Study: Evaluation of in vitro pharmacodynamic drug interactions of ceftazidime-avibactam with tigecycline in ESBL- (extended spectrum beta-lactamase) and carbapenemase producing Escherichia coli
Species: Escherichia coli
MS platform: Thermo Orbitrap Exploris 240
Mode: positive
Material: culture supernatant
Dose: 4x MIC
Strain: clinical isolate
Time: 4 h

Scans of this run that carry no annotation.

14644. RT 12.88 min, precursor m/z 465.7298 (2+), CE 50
m/z;Relative intensity
117.8199;47
149.1229;43
171.0767;100
228.4292;74
509.4749;53
759.6082;57

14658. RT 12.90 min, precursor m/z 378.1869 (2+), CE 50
m/z;Relative intensity
127.9808;18
173.9443;17
204.1403;17
217.1190;74
228.4032;100
228.4359;64
319.7296;18
455.6775;18
564.1099;19

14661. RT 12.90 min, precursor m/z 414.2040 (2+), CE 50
m/z;Relative intensity
94.5806;36
127.0868;44
129.1025;78
130.0862;50
155.0813;43
171.0758;43
187.1087;36
228.4082;82
244.1660;100
301.1860;58
303.0819;33
432.9346;33
734.1180;35

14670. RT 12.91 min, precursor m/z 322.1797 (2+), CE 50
m/z;Relative intensity
70.0652;34
71.4096;10
82.0649;12
84.0811;18
93.7122;11
112.0868;11
117.2402;11
128.0708;22
150.1019;17
228.4172;100
265.2375;13
322.1834;14
368.1669;14

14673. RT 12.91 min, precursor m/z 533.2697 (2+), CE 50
m/z;Relative intensity
129.1025;34
143.0557;27
187.1075;33
200.2037;25
228.4029;100
228.4343;79
898.6632;33

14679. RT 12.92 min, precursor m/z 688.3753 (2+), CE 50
m/z;Relative intensity
143.0813;63
171.0769;70
183.1495;41
228.3355;34
228.3875;94
228.3923;100
228.4373;67
228.4580;52
228.5079;34
282.9756;32
603.3254;93
688.3676;71
910.8917;35

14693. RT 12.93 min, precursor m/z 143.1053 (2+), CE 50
m/z;Relative intensity
55.0541;40
65.0604;37
69.3466;19
70.0651;81
84.0808;26
86.0967;21
92.5636;43
94.5988;18
106.5605;22
112.0871;39
134.5922;41
155.0800;19
228.3980;31
228.4287;100
231.7071;18
237.2842;16

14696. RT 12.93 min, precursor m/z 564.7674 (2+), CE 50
m/z;Relative intensity
140.3836;20
142.1356;23
165.6507;21
228.3986;42
228.4293;100
278.8720;22
288.7539;21
776.5975;23
1010.9863;22

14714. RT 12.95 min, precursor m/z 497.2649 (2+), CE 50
m/z;Relative intensity
228.3799;46
228.4301;100
235.1740;28

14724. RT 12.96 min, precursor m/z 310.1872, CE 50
m/z;Relative intensity
84.0811;84
92.4021;42
110.0712;66
137.5206;48
228.4008;79
228.4276;100

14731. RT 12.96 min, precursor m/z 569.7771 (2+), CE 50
m/z;Relative intensity
218.1258;29
228.3997;100
228.4442;70
373.7695;28
426.2422;24
436.2926;25

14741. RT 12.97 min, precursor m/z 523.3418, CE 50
m/z;Relative intensity
60.0555;18
70.0651;48
116.0700;21
175.1188;100

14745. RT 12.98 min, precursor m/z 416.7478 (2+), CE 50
m/z;Relative intensity
112.4855;16
173.1283;25
174.3103;18
228.4168;100
632.3849;19

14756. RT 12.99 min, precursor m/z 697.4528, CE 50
m/z;Relative intensity
91.0650;12
157.6888;12
175.1189;100
228.4026;76
228.4351;50

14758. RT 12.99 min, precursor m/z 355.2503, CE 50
m/z;Relative intensity
74.0780;65
175.1188;99
181.1397;100
283.7911;71

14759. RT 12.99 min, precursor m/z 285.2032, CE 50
m/z;Relative intensity
72.0808;100
84.0805;67
105.0058;44
213.9313;44

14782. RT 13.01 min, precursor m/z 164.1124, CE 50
m/z;Relative intensity
60.8901;20
62.9310;17
74.0785;100
117.1038;70
164.1125;69

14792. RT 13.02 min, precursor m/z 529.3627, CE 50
m/z;Relative intensity
70.0652;100
90.0019;61
153.9044;69
181.1403;74

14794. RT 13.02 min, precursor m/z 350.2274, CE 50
m/z;Relative intensity
70.0651;100
100.9514;58
175.1183;91
176.1221;93
238.2349;72

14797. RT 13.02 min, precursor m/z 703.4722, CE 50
m/z;Relative intensity
199.2784;15
228.4173;100
258.5807;15
327.8850;13
342.0852;14

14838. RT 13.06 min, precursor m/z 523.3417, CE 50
m/z;Relative intensity
70.0652;53
131.0082;27
145.1416;28
175.1192;100

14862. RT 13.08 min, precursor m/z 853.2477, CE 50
m/z;Relative intensity
329.9093;78
426.9200;85
656.4541;78
770.9865;100

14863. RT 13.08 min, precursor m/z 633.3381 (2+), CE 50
m/z;Relative intensity
156.6415;28
228.4237;100
239.1127;30
321.9605;31
405.2246;62
555.4479;27
633.3402;55

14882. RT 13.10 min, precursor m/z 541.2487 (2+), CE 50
m/z;Relative intensity
219.1876;35
228.3990;54
228.4296;100
301.8342;40
448.2832;40

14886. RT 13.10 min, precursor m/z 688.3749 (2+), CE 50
m/z;Relative intensity
228.4179;100
262.4383;15
477.1533;13
506.3391;14
603.3210;25
1040.0314;14

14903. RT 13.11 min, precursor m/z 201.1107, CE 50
m/z;Relative intensity
59.3602;21
70.0651;100
96.2853;23
105.3731;23
115.8376;21
116.5800;29
141.2356;22

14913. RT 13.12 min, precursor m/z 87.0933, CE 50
m/z;Relative intensity
41.0385;15
42.0419;20
70.0731;100

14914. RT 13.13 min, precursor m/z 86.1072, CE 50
m/z;Relative intensity
41.0385;25
69.0698;100

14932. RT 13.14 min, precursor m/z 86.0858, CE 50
m/z;Relative intensity
41.0385;29
69.0698;100

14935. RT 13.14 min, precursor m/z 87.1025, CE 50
m/z;Relative intensity
41.0385;1
42.0418;1
70.0731;5
87.0996;100
